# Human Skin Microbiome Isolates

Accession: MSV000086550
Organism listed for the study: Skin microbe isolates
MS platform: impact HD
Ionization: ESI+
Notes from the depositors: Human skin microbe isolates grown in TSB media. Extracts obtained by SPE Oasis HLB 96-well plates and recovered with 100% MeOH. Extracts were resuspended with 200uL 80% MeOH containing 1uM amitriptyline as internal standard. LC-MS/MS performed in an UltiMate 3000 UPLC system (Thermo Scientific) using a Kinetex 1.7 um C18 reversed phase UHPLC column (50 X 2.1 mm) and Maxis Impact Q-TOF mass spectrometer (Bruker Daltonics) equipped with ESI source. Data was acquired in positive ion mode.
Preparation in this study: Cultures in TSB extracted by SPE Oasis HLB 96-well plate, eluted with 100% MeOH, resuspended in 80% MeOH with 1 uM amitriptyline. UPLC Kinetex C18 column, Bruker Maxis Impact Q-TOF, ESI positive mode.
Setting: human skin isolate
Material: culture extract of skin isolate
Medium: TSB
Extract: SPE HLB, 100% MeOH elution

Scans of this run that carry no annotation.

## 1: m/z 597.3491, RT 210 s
```
593.3660(24),
583.3219(35),
497.3123(30),
496.3104(100),
455.2602(40),
427.2645(17),
398.2418(19),
397.2373(75),
369.2412(15),
345.7029(22),
342.1710(50),
298.1636(47),
297.1748(29),
296.1836(22),
242.1332(22),
227.0850(46),
226.1003(42),
197.1078(16),
120.0508(17),
116.0401(61),
101.0380(17),
86.0610(26)
```

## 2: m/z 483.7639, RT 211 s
```
410.2039(9),
409.2016(36),
396.2617(15),
395.2580(49),
393.2417(15),
381.2055(25),
367.2609(13),
361.1857(21),
360.1830(78),
310.1274(25),
297.1872(13),
296.1841(63),
294.1688(9),
292.1168(12),
264.1269(20),
263.1241(100),
197.1078(50),
185.0703(13),
170.1133(8),
169.1100(60),
140.0435(20),
70.0270(22)
```

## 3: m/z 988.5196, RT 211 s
```
988.5178(100),
962.4617(1),
961.4581(4),
960.4570(6),
944.4941(1),
842.4528(1),
841.4470(2),
608.3475(1),
607.3438(2),
509.2763(2),
508.2736(4),
459.2563(1),
410.2050(1),
409.2013(3),
381.2046(1),
362.1893(1),
361.1857(8),
360.1826(28),
264.1275(1),
263.1239(5),
189.0656(1)
```

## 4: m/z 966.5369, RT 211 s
```
607.3447(8),
509.2769(6),
508.2736(21),
480.2779(5),
459.2558(3),
410.2051(4),
409.2018(17),
381.2055(6),
361.1858(22),
360.1826(100),
263.1242(15)
```

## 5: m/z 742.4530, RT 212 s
```
742.4519(41),
626.3737(16),
625.3708(34),
597.3763(19),
512.2837(31),
484.2883(28),
442.3048(28),
441.3016(94),
399.1951(30),
371.2003(15),
370.2039(12),
324.2169(44),
302.1374(24),
284.1257(24),
245.1117(15),
231.1527(34),
217.1148(11),
212.1277(14),
211.1247(100),
183.1270(78),
155.0561(47),
127.0576(18)
```

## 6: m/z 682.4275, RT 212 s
```
624.3885(18),
623.8868(19),
568.3478(25),
567.8447(30),
567.3432(41),
511.3008(43),
510.7996(64),
462.2713(20),
461.2650(24),
455.2591(24),
441.3015(77),
404.7197(21),
324.2175(40),
245.1119(31),
231.1525(84),
229.1367(100),
217.0627(21),
213.1403(33),
211.1247(79),
185.1427(63),
183.1271(52),
86.0610(38)
```

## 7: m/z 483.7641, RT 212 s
```
410.2046(10),
409.2013(32),
396.2603(15),
395.2576(58),
393.2424(21),
381.2053(29),
367.2621(13),
361.1856(20),
360.1829(78),
310.1271(25),
297.1888(13),
296.1840(64),
294.1686(10),
292.1163(17),
264.1261(21),
263.1239(100),
197.1077(61),
185.0701(12),
169.1097(71),
140.0435(18),
120.0506(9),
70.0267(29)
```

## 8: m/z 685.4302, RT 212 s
```
685.4289(17),
567.8436(15),
567.3430(20),
511.3006(31),
510.7997(48),
462.2707(16),
461.2642(23),
455.2601(17),
441.3011(51),
404.7194(26),
342.1713(17),
324.2169(37),
245.1120(42),
231.1526(78),
229.1369(30),
217.1151(24),
213.1402(38),
211.1245(100),
185.1428(89),
183.1271(92),
86.0609(58),
70.0265(24)
```

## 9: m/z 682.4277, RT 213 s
```
624.3884(22),
623.8877(20),
568.3470(21),
567.8447(36),
567.3431(45),
511.3015(52),
510.7998(73),
462.2712(24),
461.7662(20),
461.2654(32),
441.3018(51),
404.7201(28),
324.2171(29),
231.1526(96),
229.1367(100),
217.0629(19),
213.1402(46),
211.1245(72),
185.1428(84),
183.1270(55),
86.0609(60),
70.0269(26)
```

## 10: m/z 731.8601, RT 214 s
```
714.3846(14),
672.9138(8),
672.4162(11),
616.3724(13),
615.8705(21),
559.8297(10),
559.3285(16),
510.7994(12),
360.1819(11),
340.1231(10),
326.1953(8),
310.2008(9),
264.1271(17),
263.1239(100),
231.1527(13),
226.1376(21),
217.1142(14),
211.1241(11),
197.1077(35),
169.1097(47),
166.0622(10),
70.0266(14)
```

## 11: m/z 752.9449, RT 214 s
```
751.4378(6),
638.3523(4),
459.2547(3),
362.1885(4),
361.1858(25),
360.1826(100),
264.1270(5),
263.1238(32),
211.1248(3)
```

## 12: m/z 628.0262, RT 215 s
```
617.2911(11),
422.1682(11),
421.1654(50),
310.2008(9),
293.1193(18),
292.1156(95),
275.0882(22),
264.1208(10),
258.0927(18),
231.1523(61),
229.1368(46),
211.1246(15),
197.1080(24),
187.0854(15),
183.1276(19),
181.0748(55),
169.1100(31),
137.0511(9),
136.0478(100),
118.0562(13),
86.0609(51),
70.0264(26)
```

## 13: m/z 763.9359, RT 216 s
```
763.9362(22),
708.8972(6),
708.3959(17),
707.8948(36),
707.3929(38),
658.8660(4),
382.1669(4),
362.1899(3),
361.1855(23),
360.1827(100),
308.1853(4),
264.1278(5),
263.1240(28),
211.1248(17),
183.1268(18),
126.0259(4),
86.0610(3),
70.0265(5)
```

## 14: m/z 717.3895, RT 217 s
```
682.3945(8),
607.3444(15),
584.3248(21),
583.3233(51),
555.3282(7),
509.2768(16),
508.2730(51),
480.2784(14),
472.2873(8),
455.2602(16),
410.2041(15),
409.2013(58),
381.2050(29),
342.1711(14),
310.1280(17),
296.1840(6),
292.1158(6),
246.1001(13),
245.0967(100),
197.1077(7),
189.0651(7),
169.1097(21)
```

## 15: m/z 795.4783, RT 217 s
```
795.4775(100),
736.9360(22),
680.8937(26),
680.3939(32),
496.2734(21),
478.2614(28),
441.3020(57),
439.2485(30),
421.2366(23),
393.2411(34),
326.1601(36),
324.2166(25),
308.1494(26),
280.1516(47),
231.1522(72),
227.0846(27),
211.1246(45),
209.0726(28),
199.0866(27),
189.0653(28),
183.1271(40),
86.0610(37)
```

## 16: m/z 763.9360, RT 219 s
```
763.9364(21),
708.8965(4),
708.3950(19),
707.8932(33),
707.3928(39),
659.3679(3),
658.8649(4),
382.1649(5),
362.1875(3),
361.1860(22),
360.1827(100),
308.1843(5),
264.1267(5),
263.1236(31),
211.1245(20),
195.0918(3),
189.0652(6),
183.1268(18),
126.0256(5),
86.0606(5),
70.0263(7)
```

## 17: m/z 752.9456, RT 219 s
```
751.4380(6),
638.3514(4),
459.2556(3),
362.1875(3),
361.1860(25),
360.1826(100),
264.1271(6),
263.1241(34)
```

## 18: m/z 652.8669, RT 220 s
```
607.3454(19),
584.3258(28),
583.3228(77),
509.2768(24),
508.2733(74),
480.2772(22),
456.2639(16),
455.2606(49),
427.2642(20),
410.2050(25),
409.2011(100),
381.2052(52),
342.1716(51),
310.1281(41),
296.1845(17),
292.1165(17),
245.1017(27),
227.0844(27),
226.1005(21),
197.1074(19),
169.1098(53),
116.0401(40)
```

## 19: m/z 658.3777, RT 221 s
```
638.3511(8),
584.3239(16),
583.3226(36),
555.3274(7),
486.2677(7),
472.2868(10),
455.2609(25),
427.2648(8),
343.1732(6),
342.1706(24),
308.1837(6),
246.0997(13),
245.0970(100),
217.1139(9),
211.1240(11),
197.1086(7),
195.0912(7),
183.1268(12),
169.1104(8),
120.0504(13),
86.0606(7),
70.0266(13)
```

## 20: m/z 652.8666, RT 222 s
```
584.3183(43),
583.3223(100),
509.2762(28),
508.2727(79),
480.2771(26),
455.2604(75),
427.2649(32),
409.2015(91),
381.2050(57),
342.1706(81),
310.1281(43),
245.0991(82),
227.0846(47),
226.1003(32),
217.1139(28),
200.1179(30),
197.1073(34),
169.1106(60),
120.0506(41),
116.0399(62),
86.0610(35),
70.0265(45)
```

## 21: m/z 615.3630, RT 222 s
```
584.3232(31),
583.3232(84),
472.2872(33),
456.2626(23),
455.2594(70),
427.2641(41),
343.1743(24),
342.1707(100),
308.1845(21),
245.1118(43),
227.0840(45),
226.1005(37),
217.1151(33),
211.1248(36),
197.1081(22),
195.0917(26),
183.1269(29),
169.1095(26),
120.0506(54),
116.0400(91),
86.0608(26),
70.0270(34)
```

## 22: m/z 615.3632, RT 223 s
```
584.3250(27),
583.3228(77),
472.2877(24),
456.2618(24),
455.2605(66),
427.2645(38),
343.1743(26),
342.1704(100),
314.1740(23),
308.1856(28),
245.1115(39),
227.0849(55),
226.1014(40),
217.1147(37),
211.1232(39),
195.0914(31),
183.1278(28),
169.1098(32),
120.0505(52),
116.0404(91),
86.0610(32),
70.0267(40)
```

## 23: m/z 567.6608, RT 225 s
```
559.3286(9),
550.2862(10),
511.3005(17),
510.7994(19),
461.2648(11),
438.2013(10),
437.1981(43),
410.2031(9),
409.2009(34),
404.7215(13),
339.1277(9),
338.1246(49),
241.0651(12),
231.1525(37),
211.1248(10),
197.1078(29),
183.1270(18),
170.1127(12),
169.1100(100),
118.0562(16),
86.0610(31),
70.0266(22)
```

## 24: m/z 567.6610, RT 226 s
```
550.2863(9),
511.3006(14),
510.8000(17),
461.2626(9),
438.2022(11),
437.1967(38),
409.2018(35),
405.2221(8),
404.7194(14),
339.1281(9),
338.1251(41),
310.2010(9),
241.0659(11),
231.1524(34),
211.1248(10),
197.1071(28),
183.1267(21),
170.1129(13),
169.1096(100),
118.0562(15),
86.0611(30),
70.0268(21)
```

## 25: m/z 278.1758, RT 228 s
```
278.1761(32),
234.1181(11),
233.1148(71),
219.0937(11),
218.0901(71),
217.0818(14),
206.0842(9),
205.0806(56),
204.0726(34),
203.0651(35),
193.0791(15),
192.0699(26),
191.0640(100),
179.0624(37),
178.0548(30),
155.0599(38),
141.0429(10),
129.0411(24),
117.0395(67),
115.0234(15),
105.0376(56),
91.0195(45)
```

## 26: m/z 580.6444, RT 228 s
```
500.2849(26),
478.2306(22),
424.2065(43),
338.1233(34),
263.1233(93),
241.0647(22),
231.1520(37),
226.1375(22),
197.1089(44),
195.0553(26),
183.1281(30),
170.1132(21),
169.1094(100),
167.0577(26),
136.0486(23),
129.0728(26),
120.0502(33),
118.0554(40),
110.0398(27),
86.0609(98),
70.0271(85)
```

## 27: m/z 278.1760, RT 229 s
```
278.1755(36),
234.1183(12),
233.1146(76),
219.0929(9),
218.0896(65),
217.0824(12),
206.0844(8),
205.0805(56),
204.0726(32),
203.0656(30),
193.0790(13),
192.0693(25),
191.0641(100),
179.0624(35),
178.0549(29),
155.0603(38),
141.0428(10),
129.0408(23),
117.0394(59),
115.0234(14),
105.0376(56),
91.0196(41)
```

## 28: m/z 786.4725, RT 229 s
```
671.3881(21),
615.3467(19),
614.8453(26),
566.8206(21),
566.3160(28),
552.8234(15),
552.3185(22),
478.2623(42),
442.3051(16),
441.3019(53),
421.2373(32),
393.2427(41),
324.2169(27),
280.1507(21),
232.1556(17),
231.1522(100),
211.1250(61),
209.0722(14),
189.0650(15),
183.1266(60),
86.0611(53),
70.0263(23)
```

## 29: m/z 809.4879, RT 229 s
```
751.4394(5),
638.3516(4),
573.3472(3),
572.3416(4),
475.2784(6),
474.2746(33),
473.2718(100),
376.2150(12),
361.1856(3),
360.1823(14),
342.1709(7),
279.1554(3),
263.1237(3),
245.1116(5),
217.1148(3),
120.0509(4)
```

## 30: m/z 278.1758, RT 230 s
```
278.1758(32),
234.1178(9),
233.1144(69),
219.0943(11),
218.0898(66),
217.0817(14),
206.0842(8),
205.0806(53),
204.0730(35),
203.0656(33),
193.0790(15),
192.0700(25),
191.0639(100),
179.0623(40),
178.0548(31),
155.0601(37),
141.0430(10),
129.0409(22),
117.0393(62),
115.0235(13),
105.0374(56),
91.0196(47)
```

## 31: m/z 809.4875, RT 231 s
```
751.4326(5),
638.3544(4),
573.3447(3),
572.3430(5),
475.2782(6),
474.2740(32),
473.2711(100),
376.2145(13),
361.1852(3),
360.1835(12),
342.1707(8),
314.1755(3),
279.1542(3),
263.1231(4),
245.1122(6),
217.1145(4),
211.1233(3),
189.0657(5),
120.0508(4),
86.0616(3)
```

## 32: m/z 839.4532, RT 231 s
```
809.4243(12),
608.3466(14),
607.3436(31),
584.3248(18),
583.3236(55),
509.2772(27),
508.2729(100),
489.2321(30),
480.2770(22),
455.2612(14),
410.2033(19),
409.2007(90),
381.2045(28),
360.1828(11),
342.1708(10),
340.1766(13),
310.1276(18),
263.1255(21),
227.0847(23),
199.0863(9),
189.0651(13),
169.1094(23)
```

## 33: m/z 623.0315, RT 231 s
```
623.0314(94),
558.0146(32),
541.0051(10),
540.0035(100),
477.9848(39),
475.9887(21),
457.9795(6),
455.9818(19),
415.9662(13),
413.9698(13),
395.9591(4),
393.9632(22),
373.9551(4),
353.9460(5),
351.9506(9),
331.9426(13),
329.9478(5),
290.9144(5),
289.9295(7),
189.0655(8)
```

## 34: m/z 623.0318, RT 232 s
```
623.0315(93),
558.0146(32),
541.0078(11),
540.0038(100),
478.9831(4),
477.9846(38),
475.9897(23),
457.9774(7),
455.9835(20),
415.9656(14),
413.9702(16),
393.9632(23),
391.9664(4),
373.9555(4),
353.9452(5),
351.9507(9),
331.9438(13),
291.9252(5),
290.9142(5),
289.9301(8),
269.9214(5),
189.0647(9)
```

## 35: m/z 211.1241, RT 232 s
```
211.1247(100),
183.1252(34),
169.0552(10),
168.0576(12),
167.0007(8),
155.1282(20),
155.0526(12),
154.0484(87),
153.0391(7),
148.9871(7),
138.1006(66),
137.0407(8),
130.9723(9),
130.0370(9),
123.0648(8),
116.9842(7),
114.0596(33),
98.0275(54),
92.9847(7),
86.0599(19),
79.0184(8),
70.0270(70)
```

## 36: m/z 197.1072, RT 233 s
```
197.1072(45),
180.0784(10),
179.0955(9),
169.1089(39),
154.0482(100),
153.0764(6),
153.0406(18),
150.9439(8),
141.1111(34),
138.0489(5),
137.0784(6),
135.0625(7),
130.0382(5),
124.0825(61),
111.9957(8),
110.0294(6),
100.0425(16),
98.9404(12),
98.0262(58),
92.9868(5),
72.0421(13),
70.0261(42)
```

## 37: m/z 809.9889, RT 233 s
```
751.4379(6),
475.2741(6),
474.2738(29),
473.2705(100),
376.2162(12),
360.1810(20),
342.1704(8),
279.1534(5),
263.1239(12),
245.1102(7),
244.1139(5),
211.1253(6),
189.0660(11),
183.1277(8),
171.0535(10),
169.1095(6),
155.0558(7),
136.0473(5),
127.0588(6),
120.0507(9),
86.0603(9),
70.0267(5)
```

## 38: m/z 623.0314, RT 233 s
```
623.0316(88),
558.0155(33),
541.0060(10),
540.0037(100),
478.9812(5),
477.9852(40),
475.9897(24),
457.9787(6),
455.9824(21),
415.9660(15),
413.9706(15),
395.9568(4),
393.9631(24),
373.9550(5),
351.9518(8),
331.9432(14),
291.9252(4),
289.9293(8),
287.9344(5),
269.9221(5),
189.0651(8),
125.9620(5)
```

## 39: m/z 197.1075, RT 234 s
```
197.1056(30),
180.0782(17),
169.1104(26),
155.0537(5),
154.0482(100),
153.0410(21),
148.9882(5),
141.1103(11),
137.0482(7),
135.0643(5),
132.9280(5),
130.0363(7),
126.0474(5),
126.0157(5),
124.0828(49),
111.9959(11),
98.9394(6),
98.0260(44),
95.0499(5),
72.0437(13),
70.0267(35)
```

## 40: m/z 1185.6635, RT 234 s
```
1185.6666(100),
998.6123(9),
997.6108(17),
884.5377(6),
827.5120(4),
790.4229(9),
789.4188(23),
738.4268(10),
737.4221(32),
719.4112(8),
714.4222(5),
709.4293(10),
624.3300(7),
601.3317(15),
573.3405(8),
567.3168(7),
488.2448(5),
449.2346(16),
431.2236(7),
318.1357(5),
284.1087(6),
189.0654(5)
```

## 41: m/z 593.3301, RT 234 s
```
449.2318(39),
318.1344(27),
290.1334(13),
279.1563(24),
263.1229(21),
227.0833(14),
226.1387(13),
190.0671(12),
189.0655(100),
171.0531(38),
169.1100(14),
155.0557(13),
143.0908(12),
143.0553(19),
132.0734(22),
129.0730(19),
127.0586(14),
120.0507(57),
110.0404(16),
86.0612(31),
86.0242(21),
70.0266(23)
```

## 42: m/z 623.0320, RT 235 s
```
623.0319(91),
558.0154(35),
541.0067(10),
540.0031(100),
477.9844(38),
475.9897(24),
457.9780(6),
455.9819(19),
415.9650(13),
413.9704(13),
395.9595(5),
393.9628(21),
373.9558(4),
353.9457(5),
351.9493(8),
331.9430(11),
329.9485(4),
290.9142(4),
289.9293(7)
```

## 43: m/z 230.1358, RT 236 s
```
228.1204(15),
214.0988(8),
213.0954(38),
212.0859(24),
198.0701(12),
196.0905(4),
186.0702(22),
173.0576(14),
172.0522(29),
170.0723(10),
168.0572(4),
148.9880(4),
145.0213(6),
144.0537(16),
144.0178(45),
132.0517(7),
131.0396(4),
130.0363(100),
118.0372(5),
116.0178(6),
115.0235(6),
103.0218(4)
```

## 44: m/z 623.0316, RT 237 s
```
623.0319(88),
558.0153(33),
541.0074(8),
540.0036(100),
477.9852(40),
475.9889(25),
457.9791(6),
455.9821(21),
415.9659(15),
413.9698(14),
393.9628(24),
373.9562(4),
353.9458(5),
351.9503(10),
331.9428(11),
291.9248(4),
290.9142(5),
289.9303(7),
287.9348(4),
269.9219(5),
189.0661(6),
125.9618(4)
```

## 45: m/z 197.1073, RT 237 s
```
197.1088(32),
195.0923(6),
180.0807(10),
169.1097(37),
154.0482(100),
153.0416(18),
141.1106(11),
137.0425(7),
136.9929(6),
135.0638(5),
132.9303(7),
130.0367(18),
127.0533(5),
124.0826(64),
121.0442(5),
111.9951(8),
100.0418(14),
99.0295(5),
98.9405(16),
98.0267(44),
72.0424(21),
70.0269(61)
```

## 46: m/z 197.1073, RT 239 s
```
197.1068(39),
169.1082(25),
155.0529(6),
154.0474(100),
153.0394(19),
151.0972(6),
141.1125(9),
138.0308(4),
137.0397(8),
126.0478(7),
124.9892(7),
124.0826(62),
116.9555(7),
100.0433(11),
98.9416(13),
98.0265(49),
92.9862(7),
72.0431(17),
71.0313(5),
70.0266(36)
```

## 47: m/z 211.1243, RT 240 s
```
211.1240(100),
194.0956(15),
183.1254(39),
169.0520(18),
166.1010(10),
155.1300(15),
155.0515(7),
154.0480(100),
153.0395(17),
148.9856(7),
138.0998(80),
130.9717(19),
130.0367(9),
127.0571(7),
122.9925(7),
114.0602(37),
112.9583(7),
98.0260(62),
86.0609(41),
82.9463(8),
72.0070(11),
70.0269(93)
```

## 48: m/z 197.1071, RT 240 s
```
197.1075(47),
195.0898(5),
180.0787(8),
169.1091(32),
156.0549(5),
154.0485(100),
153.0398(17),
152.0823(5),
141.1109(14),
132.9304(6),
126.0025(8),
125.0414(5),
124.0831(56),
116.9545(5),
111.9956(5),
109.0571(6),
100.0420(24),
98.9409(10),
98.0269(57),
95.0500(6),
72.0428(16),
70.0267(34)
```

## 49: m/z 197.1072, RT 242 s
```
197.1066(51),
195.0922(8),
180.0791(6),
170.1122(4),
169.1091(32),
165.0072(4),
155.0556(8),
154.0483(100),
153.0744(6),
153.0394(20),
141.1123(20),
137.0446(8),
135.0638(4),
124.0830(40),
116.9535(5),
114.9184(5),
111.9959(12),
100.0409(17),
98.9428(8),
98.0268(43),
72.0420(8),
70.0271(22)
```

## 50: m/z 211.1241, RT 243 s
```
211.1243(89),
194.0963(11),
193.0547(18),
183.1256(22),
169.0502(18),
166.0985(12),
155.1310(12),
155.0536(8),
154.0480(100),
153.0403(13),
150.0435(6),
148.9862(14),
138.1006(64),
130.9713(6),
125.0426(8),
124.0806(6),
114.0603(39),
114.0241(8),
98.0269(63),
86.0622(23),
72.0069(7),
70.0263(62)
```

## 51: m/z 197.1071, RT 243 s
```
197.1071(45),
195.0923(7),
169.1092(28),
155.0517(13),
154.0478(100),
153.0393(31),
141.1103(23),
137.0442(6),
132.9289(5),
130.9724(8),
126.0509(7),
126.0117(5),
124.0823(63),
111.9954(7),
100.0432(11),
98.9846(5),
98.9417(11),
98.0266(65),
92.9863(5),
84.0476(5),
72.0416(15),
70.0269(40)
```

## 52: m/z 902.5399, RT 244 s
```
902.5390(32),
562.3219(5),
455.2975(4),
454.2958(9),
451.2386(7),
450.2364(29),
449.2335(100),
426.3017(17),
342.2122(6),
341.2076(21),
318.1332(19),
313.2110(9),
284.1835(4),
279.1556(14),
239.1576(6),
228.1153(6),
205.0766(4),
189.0667(4),
171.0530(15),
155.0553(10),
120.0510(8),
86.0610(5)
```

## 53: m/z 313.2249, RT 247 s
```
302.0920(6),
290.0908(5),
284.0825(4),
234.0252(10),
216.0147(10),
207.0362(4),
204.0090(5),
198.0008(5),
189.0203(5),
185.9981(3),
171.0105(6),
166.9995(4),
152.9960(4),
148.9855(9),
141.0992(9),
132.0518(12),
131.0408(11),
130.9740(7),
130.0364(100),
110.9451(3),
107.0543(3)
```

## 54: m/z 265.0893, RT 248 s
```
265.0881(75),
241.0810(15),
223.0302(11),
205.0194(8),
196.0576(10),
195.0679(9),
187.0079(12),
185.0126(5),
179.0029(7),
167.0001(7),
160.9882(12),
148.9854(21),
142.9747(11),
136.0341(5),
132.0503(16),
131.0397(10),
130.9721(16),
130.0357(100),
124.9633(10),
113.0276(7),
112.9574(7),
98.9406(9)
```

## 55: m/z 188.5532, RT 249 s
```
178.9980(14),
167.0006(6),
161.9938(4),
160.9870(11),
151.0015(4),
148.9845(23),
142.9736(22),
132.0502(8),
131.0421(10),
130.9728(25),
130.0359(100),
124.9622(23),
118.9716(4),
116.9553(4),
112.9604(9),
111.9998(6),
110.9435(5),
103.0208(3),
98.9434(4),
84.8997(4),
77.0001(5)
```

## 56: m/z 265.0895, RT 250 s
```
265.0866(17),
234.0237(7),
216.0113(5),
205.0192(7),
195.0208(3),
194.9934(4),
185.9982(3),
178.9999(5),
176.9873(4),
160.9878(10),
149.0325(5),
148.9852(10),
142.9751(5),
131.0412(9),
130.9737(12),
130.0363(100),
128.9555(4),
124.9613(9),
112.9584(5),
98.9430(3),
79.0177(4)
```

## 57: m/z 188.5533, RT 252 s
```
166.9970(7),
148.9844(15),
146.9714(3),
132.0530(12),
131.0418(11),
130.9733(29),
130.0367(100),
129.0415(6),
128.9597(4),
117.0280(4),
116.9555(3),
112.9588(5),
110.9442(9),
103.0206(4),
100.9578(4),
98.9435(3),
91.0196(7),
82.9452(3)
```

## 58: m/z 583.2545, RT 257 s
```
583.2537(66),
558.0170(7),
377.1901(4),
299.1236(12),
298.1147(23),
297.1097(100),
263.1224(14),
227.0984(4),
226.1384(7),
197.1076(4),
183.1243(4),
171.0519(8),
169.1107(6),
155.0558(4),
143.0523(4),
136.0485(4),
129.0728(12),
127.0557(4),
120.0501(9),
110.0401(6),
86.0600(4),
70.0269(7)
```

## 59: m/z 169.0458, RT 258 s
```
167.0003(29),
161.9587(25),
148.9865(71),
147.9772(23),
143.9466(19),
142.9895(22),
141.0793(21),
138.0166(13),
134.0302(14),
130.9729(100),
129.0420(38),
129.0108(13),
128.0338(50),
122.0020(23),
116.9549(16),
112.9613(35),
110.9430(26),
105.0375(20),
98.9422(42),
98.0259(40),
91.0198(83),
70.0269(13)
```

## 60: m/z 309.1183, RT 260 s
```
309.1140(33),
237.0928(22),
210.1025(6),
209.0973(100),
195.0817(7),
191.0857(14),
181.0988(9),
181.0296(6),
166.9966(9),
163.0871(8),
163.0116(5),
153.0274(25),
149.0702(17),
135.0145(7),
131.0570(6),
130.9720(10),
120.0525(8),
111.0106(6),
108.9960(10),
105.0381(6),
95.0524(7),
83.0496(7)
```
